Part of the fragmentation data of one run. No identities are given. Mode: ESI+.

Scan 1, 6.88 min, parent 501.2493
184.072 97
317.103 105
349.123 58
399.144 55
417.153 491
418.154 110
431.165 70
445.186 47
464.276 57
501.249 999

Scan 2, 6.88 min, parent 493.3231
104.107 102
124.998 44
184.072 999
199.021 50
313.274 90
454.330 45
491.295 45
493.328 985

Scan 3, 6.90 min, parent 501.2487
184.072 72
290.119 42
317.102 146
349.122 55
359.155 40
385.121 37
417.153 527
418.161 130
445.197 49
501.248 999

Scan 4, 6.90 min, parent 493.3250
104.107 145
107.089 41
124.999 124
184.073 999
493.329 380

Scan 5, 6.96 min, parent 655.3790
133.099 110
184.072 999
185.075 93
199.021 674
217.032 220
271.232 113
479.328 86
502.228 104
653.372 104
655.378 424

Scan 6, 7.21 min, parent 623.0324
393.972 215
413.978 165
415.971 203
455.988 227
475.994 253
477.986 370
540.004 999
541.009 137
558.016 284
623.032 850

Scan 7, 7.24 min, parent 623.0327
184.073 112
393.967 251
415.969 139
455.983 251
475.993 305
477.990 408
540.005 999
541.005 106
558.018 281
623.033 905

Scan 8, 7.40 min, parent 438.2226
133.984 999
134.979 63
135.982 122
286.101 238

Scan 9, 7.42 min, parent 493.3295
104.108 99
119.085 44
184.072 999
185.076 64
191.170 42
205.150 46
378.240 40
491.301 43
491.331 55
493.328 670

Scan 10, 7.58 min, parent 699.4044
135.114 16
149.055 35
165.085 16
184.074 347
191.100 16
383.298 16
384.134 18
494.274 23
517.359 41
699.406 999

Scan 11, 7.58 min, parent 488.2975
109.090 40
115.081 40
149.135 38
175.117 37
184.048 51
184.074 146
413.214 36
413.263 64
486.277 37
488.296 999

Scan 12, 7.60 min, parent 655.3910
184.047 128
184.074 337
199.005 153
199.023 180
217.032 252
479.291 173
479.385 999
480.366 222
480.402 191
481.391 131

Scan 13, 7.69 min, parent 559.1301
225.047 19
225.061 18
226.046 20
227.019 25
287.009 27
299.061 21
301.052 37
356.077 17
357.061 33
559.130 999

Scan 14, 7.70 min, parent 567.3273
135.120 51
184.073 98
211.092 48
319.105 47
341.306 51
431.227 45
564.104 97
565.124 135
565.216 47
567.328 999

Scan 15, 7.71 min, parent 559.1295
223.065 20
224.062 11
225.047 31
226.044 12
227.041 22
286.007 13
287.008 15
301.061 21
357.065 22
559.129 999

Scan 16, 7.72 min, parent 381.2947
100.080 57
121.100 49
184.074 175
270.112 98
341.242 76
359.254 65
379.297 49
381.297 999

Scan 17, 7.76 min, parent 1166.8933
146.981 110
184.075 65
625.517 128
626.521 48
749.509 255
750.515 115
808.582 999
809.586 561
810.594 195

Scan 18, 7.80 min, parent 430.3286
167.092 86
195.144 85
237.171 999
238.172 107
430.324 253

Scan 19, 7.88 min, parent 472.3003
149.050 26
184.074 34
286.213 24
397.270 31
454.295 111
455.290 45
470.167 50
470.268 68
472.299 999

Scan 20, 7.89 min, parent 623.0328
184.075 138
393.972 195
413.976 175
415.970 152
455.988 193
475.993 219
477.985 474
540.007 999
558.023 231
623.028 975

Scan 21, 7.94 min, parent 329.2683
135.114 104
152.054 66
153.069 64
184.019 86
184.070 999
185.081 77
236.205 110
264.212 78
264.268 517
265.263 92

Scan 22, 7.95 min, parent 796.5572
146.983 81
184.072 999
185.076 51
613.481 66
737.482 55
786.601 67
796.553 117

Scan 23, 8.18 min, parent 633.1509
184.071 16
223.064 25
264.272 12
301.055 11
355.061 14
356.062 13
357.066 20
360.025 13
631.451 11
633.150 999

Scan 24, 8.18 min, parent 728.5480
147.119 49
161.132 59
184.073 999
319.238 71
337.248 220
355.262 167
412.283 189
413.287 53
430.295 239
431.298 68

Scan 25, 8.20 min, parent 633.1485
223.068 11
225.049 12
287.008 12
299.061 9
300.062 8
301.053 13
355.069 12
356.070 11
357.066 20
633.148 999

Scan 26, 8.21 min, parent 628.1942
167.056 224
223.064 808
225.043 620
285.007 654
299.060 959
300.062 237
303.020 224
355.069 999
356.068 370
359.025 386

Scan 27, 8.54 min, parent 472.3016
184.072 29
396.969 27
397.282 25
454.300 108
455.270 30
455.298 26
456.332 28
469.372 34
470.276 40
472.298 999

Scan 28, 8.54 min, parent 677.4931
124.992 17
171.063 24
184.027 22
184.073 412
199.091 35
311.292 18
550.262 21
592.322 31
677.500 999

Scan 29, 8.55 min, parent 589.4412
127.037 36
171.060 20
184.069 58
185.074 24
188.067 45
199.099 32
337.155 39
463.302 26
527.469 24
589.441 999

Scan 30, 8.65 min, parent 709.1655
184.072 999
185.075 350
186.077 180
707.169 440
709.169 246

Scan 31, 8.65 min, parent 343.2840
184.072 999
185.078 52
256.255 57
264.266 545
265.241 52
265.271 135
341.265 41

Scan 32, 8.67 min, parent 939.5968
146.982 251
184.073 250
619.465 155
725.561 130
744.447 120
802.536 242
803.547 144
808.575 127
937.562 124
939.598 999

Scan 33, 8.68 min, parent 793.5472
146.981 258
184.072 999
185.074 110
542.490 178
543.492 66
613.485 95
666.480 187
667.488 67
725.556 154
737.514 99

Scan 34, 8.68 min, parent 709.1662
184.073 999
185.077 374
186.078 192
707.169 286
709.174 120

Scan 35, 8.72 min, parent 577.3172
184.066 183
476.251 71
507.283 92
510.272 188
535.264 901
536.273 350
574.397 115
575.410 71
575.449 112
577.313 999

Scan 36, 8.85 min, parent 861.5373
146.979 575
184.072 861
542.479 543
619.446 288
666.479 999
667.483 355
725.560 858
726.551 331
802.542 323
803.529 300

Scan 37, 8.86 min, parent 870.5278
146.981 937
184.071 616
597.468 140
597.494 168
619.468 769
620.471 400
743.465 704
744.443 246
802.537 999
803.536 355

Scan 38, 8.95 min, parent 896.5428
146.984 621
184.076 136
645.479 786
646.485 316
769.480 555
770.481 257
828.456 148
828.554 999
829.557 500
830.564 124

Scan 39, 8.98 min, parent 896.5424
146.982 755
184.064 134
623.495 145
645.485 959
646.482 443
769.418 258
769.480 595
770.485 454
828.551 999
829.557 721

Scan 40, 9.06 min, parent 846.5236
146.981 889
184.074 440
573.481 254
595.464 701
596.421 180
596.470 251
719.458 678
720.464 333
778.537 999
779.537 454

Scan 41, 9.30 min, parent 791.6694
146.981 188
184.073 999
185.076 65
407.326 681
408.330 172
425.338 339
426.342 103
607.475 98
621.488 56
778.536 42

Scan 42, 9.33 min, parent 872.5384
146.982 971
599.503 240
619.469 164
621.485 802
622.495 319
745.474 587
746.480 284
804.550 999
805.555 515
806.567 147

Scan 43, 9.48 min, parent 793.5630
146.981 101
184.073 999
185.075 70
609.485 67
621.484 46
733.479 79
745.478 61
782.575 134
783.581 56
793.562 93

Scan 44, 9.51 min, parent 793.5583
146.981 113
184.073 999
185.076 65
609.483 66
610.488 45
621.487 70
733.481 79
745.487 53
782.571 92
793.553 77

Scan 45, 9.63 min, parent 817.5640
146.983 248
184.073 999
185.075 146
621.485 123
633.477 101
647.507 111
771.481 107
804.553 272
805.561 127
817.557 103

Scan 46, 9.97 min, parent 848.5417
146.982 776
184.069 100
575.504 186
576.499 146
597.484 488
598.486 264
721.477 406
722.485 204
780.557 999
781.555 441

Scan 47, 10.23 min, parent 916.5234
146.980 396
597.477 533
598.480 169
721.409 145
721.473 404
722.474 164
780.451 200
780.545 999
781.547 348
782.543 148

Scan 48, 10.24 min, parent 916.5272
146.981 545
575.477 218
597.480 592
598.492 243
721.480 465
722.476 185
780.473 296
780.556 999
781.547 563
782.547 111

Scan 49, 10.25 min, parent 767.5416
146.982 106
184.072 999
185.078 51
597.481 56
721.477 82
758.571 97
759.571 59

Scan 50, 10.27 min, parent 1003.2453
299.058 94
355.069 84
356.070 96
357.067 52
359.023 62
360.027 51
371.100 64
780.533 43
780.567 43
1003.246 999

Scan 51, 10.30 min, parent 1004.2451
146.986 28
299.056 28
301.065 24
355.067 69
357.060 35
359.026 31
371.097 25
373.084 24
780.544 41
1004.251 999

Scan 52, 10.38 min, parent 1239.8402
754.545 81
780.480 170
780.556 999
781.562 415
782.548 122
804.550 280
805.518 99
805.573 101
806.561 89
848.548 99

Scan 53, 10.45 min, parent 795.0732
146.980 320
184.073 999
597.486 165
721.477 150
745.484 138
780.539 261
781.555 231
792.554 210
793.541 150
793.566 155

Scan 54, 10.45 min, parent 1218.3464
780.474 231
780.553 999
781.475 154
781.552 326
782.532 117
804.549 278
805.551 168
806.550 104
830.563 281
831.574 152

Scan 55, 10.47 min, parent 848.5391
146.981 740
575.497 223
576.509 77
597.483 609
598.486 195
721.475 556
722.481 227
780.547 999
781.555 463
782.560 112

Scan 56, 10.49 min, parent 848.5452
146.982 653
575.506 200
576.511 115
597.487 558
598.493 202
721.480 583
722.488 224
780.554 999
781.556 440
782.563 122

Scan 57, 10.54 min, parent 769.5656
146.981 121
184.074 999
185.078 61
597.488 67
721.488 59
758.579 97
759.567 42

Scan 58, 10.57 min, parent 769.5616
146.982 76
184.072 999
185.077 67
597.478 66
721.472 62
758.569 117

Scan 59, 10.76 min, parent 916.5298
146.980 533
575.503 110
597.489 428
598.487 164
721.397 96
721.484 519
722.484 243
780.557 999
781.559 429
782.547 112

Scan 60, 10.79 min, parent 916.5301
146.981 629
575.503 138
597.486 432
598.482 183
721.478 466
722.481 168
723.482 102
780.558 999
781.555 427
782.564 120

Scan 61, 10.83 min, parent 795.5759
146.982 778
184.074 999
597.490 136
609.476 68
610.477 68
621.489 118
721.484 108
722.481 78
780.558 106
781.544 67

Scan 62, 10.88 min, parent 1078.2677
286.016 43
299.061 65
355.065 167
356.046 45
357.063 70
358.068 59
371.099 69
373.093 61
780.532 69
1078.264 999

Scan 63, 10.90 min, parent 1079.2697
355.077 48
356.062 36
357.067 46
371.096 39
781.569 33
1077.067 69
1077.267 782
1079.268 999

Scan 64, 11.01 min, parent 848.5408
146.981 631
575.504 188
576.501 64
597.485 465
598.489 230
721.480 521
722.479 214
780.552 999
781.554 454
782.557 156

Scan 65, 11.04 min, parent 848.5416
146.982 707
575.503 250
597.488 560
598.488 258
721.478 607
722.485 246
723.493 82
780.554 999
781.556 431
782.560 149

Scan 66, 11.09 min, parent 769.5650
146.982 114
184.073 999
185.078 47
597.485 72
721.477 70
758.568 109
759.577 58

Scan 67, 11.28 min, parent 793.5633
146.982 485
184.073 999
185.077 172
597.484 144
621.488 128
721.481 195
722.487 149
745.489 178
780.549 497
781.551 260

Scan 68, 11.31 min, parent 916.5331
146.983 619
575.494 160
597.488 473
598.477 180
721.483 353
722.482 245
780.426 102
780.552 999
781.560 578
782.573 110

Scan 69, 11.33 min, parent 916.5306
146.984 673
575.510 199
597.485 416
598.491 226
721.480 450
722.476 171
780.548 999
781.557 461
782.511 92
782.556 99

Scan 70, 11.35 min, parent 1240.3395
721.486 114
780.387 80
780.556 999
781.558 364
782.546 114
804.558 304
805.514 96
806.541 125
806.576 111
848.554 169

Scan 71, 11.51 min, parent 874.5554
146.980 999
184.073 287
298.158 406
621.486 521
622.490 236
745.482 420
746.478 301
804.555 741
805.557 461
806.578 528

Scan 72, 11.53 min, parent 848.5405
146.982 709
575.500 219
597.488 617
598.489 241
721.478 662
722.484 262
723.491 92
780.555 999
781.559 592
782.555 132

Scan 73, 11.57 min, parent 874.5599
146.982 999
184.070 284
298.161 533
621.477 362
622.489 234
745.478 442
747.501 310
804.556 395
805.556 408
806.570 522

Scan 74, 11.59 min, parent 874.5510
146.981 999
298.162 472
621.474 492
622.492 205
745.481 280
747.500 282
804.561 440
805.549 271
806.570 402
807.567 242

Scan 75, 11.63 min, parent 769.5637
146.984 123
184.073 999
185.075 44
597.489 62
721.492 86
758.574 109
759.582 46

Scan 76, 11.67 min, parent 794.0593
146.981 769
184.071 999
597.479 296
621.488 169
721.484 369
733.482 152
745.470 222
780.550 712
781.556 452
782.551 151

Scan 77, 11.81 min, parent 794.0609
146.980 412
184.073 999
185.077 161
597.468 170
609.490 181
721.484 310
745.477 155
780.554 572
781.549 222
792.547 229

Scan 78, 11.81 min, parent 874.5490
146.982 999
298.159 393
621.480 356
622.493 179
623.492 214
745.473 303
804.547 344
805.558 204
806.568 351
807.571 191

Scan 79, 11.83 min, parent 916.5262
146.982 738
575.507 163
597.406 116
597.491 501
598.487 183
721.476 658
722.470 203
780.548 999
781.565 444
782.555 149

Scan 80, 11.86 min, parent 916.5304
146.983 586
575.509 127
597.486 408
598.482 252
721.479 491
722.481 282
780.452 141
780.551 999
781.562 457
782.563 139

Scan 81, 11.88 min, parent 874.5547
146.980 999
298.158 940
621.489 525
623.489 321
745.472 436
747.493 241
804.563 517
805.560 284
806.563 492
807.553 247

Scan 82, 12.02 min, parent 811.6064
146.982 319
184.073 999
185.076 59
605.554 74
624.503 53
627.531 107
628.541 44
751.529 91
808.585 50
811.609 47

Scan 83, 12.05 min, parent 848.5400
146.981 773
575.501 232
576.503 78
597.484 599
598.484 188
721.480 577
722.482 251
780.551 999
781.554 463
782.563 170

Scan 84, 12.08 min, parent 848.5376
146.980 713
575.501 222
597.486 577
598.486 191
721.478 694
722.476 194
723.480 92
780.554 999
781.551 450
782.547 119

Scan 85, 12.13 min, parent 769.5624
146.982 57
184.073 999
185.076 54
597.485 71
721.479 84
722.484 41
758.571 115
759.577 55

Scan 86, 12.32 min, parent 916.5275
146.981 594
226.954 74
575.503 126
597.485 458
598.491 204
721.477 521
722.484 224
780.551 999
781.554 523
782.557 123

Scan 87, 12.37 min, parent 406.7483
125.000 192
163.015 413
184.073 370
189.007 192
333.151 249
334.157 167
335.163 999
336.169 212
351.164 143
353.175 162

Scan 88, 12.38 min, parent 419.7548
124.998 268
163.014 504
181.026 245
184.072 581
333.149 254
334.171 243
335.163 999
336.173 250
353.172 208
355.191 363

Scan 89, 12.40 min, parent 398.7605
125.000 51
163.016 107
184.072 43
216.978 45
319.191 172
331.214 110
337.203 999
338.206 181
339.210 43
355.216 144

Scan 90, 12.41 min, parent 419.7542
124.999 207
163.014 483
184.070 409
201.009 199
333.153 350
335.165 999
336.168 221
337.195 339
355.191 303
359.159 161

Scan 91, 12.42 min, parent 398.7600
124.999 61
163.016 118
184.073 70
319.191 154
331.214 107
337.204 999
338.207 189
339.212 50
355.214 145

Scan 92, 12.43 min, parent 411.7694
125.000 93
163.016 197
184.073 117
319.193 131
337.204 999
338.207 174
339.218 271
343.193 233
355.209 104
357.225 128

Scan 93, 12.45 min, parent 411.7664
124.998 95
163.016 227
216.980 87
319.189 156
337.202 999
338.207 210
339.221 318
343.192 250
355.212 161
357.230 150

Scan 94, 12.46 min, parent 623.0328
393.969 222
413.974 196
415.969 135
455.987 244
475.995 247
477.991 398
540.004 999
541.010 133
558.017 378
623.033 969

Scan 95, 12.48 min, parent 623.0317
393.970 211
413.978 139
415.969 174
455.984 159
475.992 220
477.990 427
540.006 972
541.004 133
558.018 296
623.031 999

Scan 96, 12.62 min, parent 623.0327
331.954 106
393.972 214
413.973 161
455.986 183
475.992 254
477.991 422
540.006 976
541.006 103
558.012 306
623.034 999

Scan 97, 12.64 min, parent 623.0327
393.970 236
413.976 165
415.972 154
455.986 209
475.995 229
477.990 411
540.006 999
541.008 117
558.018 335
623.032 902

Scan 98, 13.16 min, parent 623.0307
393.969 198
413.975 145
415.972 123
455.986 197
475.992 214
477.989 394
540.007 987
541.009 124
558.017 291
623.032 999

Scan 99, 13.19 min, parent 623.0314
331.953 140
393.970 225
413.976 142
415.972 143
455.987 199
475.993 238
477.988 374
540.006 999
558.018 327
623.031 848

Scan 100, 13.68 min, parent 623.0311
393.971 250
413.976 136
415.973 160
455.987 240
475.989 199
477.988 407
540.005 999
541.006 125
558.018 330
623.032 884

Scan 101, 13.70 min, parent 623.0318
393.970 238
413.976 157
415.972 138
455.987 202
475.995 243
477.989 399
540.006 999
541.009 139
558.018 350
623.032 900

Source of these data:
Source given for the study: animalia
Mass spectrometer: maXis
Preparation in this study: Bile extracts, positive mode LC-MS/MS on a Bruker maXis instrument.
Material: bile
Method: positive mode LC-MS/MS, maXis
Dataset: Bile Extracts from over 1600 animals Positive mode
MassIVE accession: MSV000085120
